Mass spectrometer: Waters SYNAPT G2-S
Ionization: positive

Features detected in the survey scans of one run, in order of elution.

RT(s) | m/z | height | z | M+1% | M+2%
297 | 218.943 | 7.4e2 | - | - | -
297 | 414.895 | 7.2e2 | - | - | -
297 | 178.873 | 6.9e2 | - | - | -
297 | 375.937 | 5.2e2 | - | - | -
297 | 307.044 | 5.2e2 | - | - | -
297 | 394.904 | 4.8e2 | - | - | -
297 | 669.866 | 4.6e2 | - | - | -
299 | 212.068 | 1.6e3 | - | - | -
299 | 560.855 | 1.4e3 | - | - | -
299 | 758.808 | 1.3e3 | - | - | -
299 | 293.029 | 1.3e3 | - | - | -
299 | 462.879 | 1.2e3 | - | - | -
299 | 658.834 | 1.2e3 | - | - | -
299 | 562.858 | 6.8e2 | - | - | -
299 | 483.135 | 6.4e2 | - | - | -
299 | 660.830 | 6.0e2 | - | - | -
299 | 321.060 | 5.8e2 | - | - | -
299 | 363.072 | 5.4e2 | - | - | -
299 | 821.799 | 5.1e2 | - | - | -
299 | 404.997 | 4.4e2 | - | - | -
300 | 127.039 | 1.2e3 | - | - | -
300 | 179.982 | 9.5e2 | - | - | -
300 | 294.928 | 8.2e2 | - | - | -
300 | 341.026 | 7.9e2 | - | - | -
300 | 216.977 | 7.1e2 | - | - | -
300 | 675.840 | 5.8e2 | - | - | -
300 | 250.982 | 5.5e2 | - | - | -
300 | 174.112 | 5.4e2 | - | - | -
300 | 625.856 | 4.7e2 | - | - | -
301 | 365.905 | 7.9e2 | - | - | -
301 | 625.845 | 7.6e2 | - | - | -
301 | 723.827 | 5.6e2 | - | - | -
301 | 465.092 | 5.5e2 | - | - | -
302 | 514.533 | 1.2e3 | 1 | 50 | -
302 | 529.869 | 7.0e2 | - | - | -
302 | 240.268 | 6.7e2 | - | - | -
302 | 781.145 | 5.2e2 | - | - | -
302 | 144.048 | 4.5e2 | - | - | -
303 | 124.024 | 1.9e3 | - | - | -
303 | 692.839 | 1.0e3 | - | - | -
303 | 279.110 | 8.4e2 | - | - | -
303 | 250.035 | 6.7e2 | - | - | -
303 | 239.138 | 6.3e2 | - | - | -
303 | 125.026 | 4.6e2 | - | - | -
303 | 363.068 | 4.4e2 | - | - | -
304 | 182.057 | 2.2e3 | 1 | 12 | -
304 | 267.110 | 2.2e3 | - | - | -
304 | 458.470 | 1.1e3 | 1 | 42 | -
304 | 242.078 | 7.2e2 | - | - | -
304 | 199.107 | 6.3e2 | - | - | -
305 | 205.997 | 1.2e3 | - | - | -
305 | 271.059 | 9.0e2 | - | - | -
305 | 486.502 | 7.5e2 | - | - | -
305 | 337.089 | 6.1e2 | - | - | -
305 | 513.898 | 5.6e2 | - | - | -
305 | 368.967 | 5.3e2 | - | - | -
305 | 137.071 | 5.1e2 | - | - | -
306 | 304.299 | 2.4e3 | 1 | 24 | -
306 | 527.872 | 2.3e3 | 1 | 11 | 34
306 | 348.929 | 2.1e3 | - | - | -
306 | 511.898 | 1.4e3 | - | - | -
306 | 690.842 | 1.4e3 | 1 | 24 | -
306 | 212.078 | 9.9e2 | - | - | -
306 | 779.148 | 8.5e2 | - | - | -
306 | 288.983 | 6.9e2 | - | - | -
306 | 758.220 | 6.7e2 | 1 | 57 | 77
306 | 705.128 | 6.3e2 | 1 | 47 | -
306 | 489.915 | 6.1e2 | - | - | -
306 | 837.836 | 5.4e2 | - | - | -
306 | 350.925 | 5.4e2 | - | - | -
306 | 676.866 | 5.1e2 | - | - | -
306 | 684.205 | 4.5e2 | - | - | -
306 | 124.087 | 4.3e2 | - | - | -
307 | 262.164 | 2.4e3 | - | - | -
307 | 241.154 | 1.7e3 | 1 | 15 | -
307 | 145.049 | 1.6e3 | - | - | -
307 | 539.018 | 1.0e3 | - | - | -
307 | 325.138 | 1.0e3 | 1 | 25 | -
307 | 674.867 | 8.7e2 | - | - | -
307 | 780.146 | 7.4e2 | - | - | -
307 | 451.959 | 7.1e2 | - | - | -
307 | 164.071 | 6.6e2 | - | - | -
307 | 255.073 | 6.5e2 | - | - | -
307 | 636.905 | 6.1e2 | - | - | -
307 | 363.093 | 5.1e2 | - | - | -
307 | 310.961 | 4.4e2 | - | - | -
307 | 658.891 | 4.4e2 | - | - | -
307 | 161.100 | 4.4e2 | - | - | -
308 | 144.102 | 2.4e3 | 1 | 16 | -
308 | 248.149 | 1.8e3 | 1 | 16 | -
308 | 414.004 | 1.6e3 | - | - | -
308 | 228.145 | 1.4e3 | - | - | -
308 | 326.947 | 7.2e2 | - | - | -
308 | 138.054 | 5.5e2 | - | - | -
308 | 104.070 | 4.8e2 | - | - | -
308 | 139.050 | 4.6e2 | - | - | -
308 | 227.127 | 4.6e2 | - | - | -
308 | 378.056 | 4.6e2 | - | - | -
309 | 340.102 | 1.3e3 | 1 | 30 | -
309 | 163.968 | 4.9e2 | - | - | -
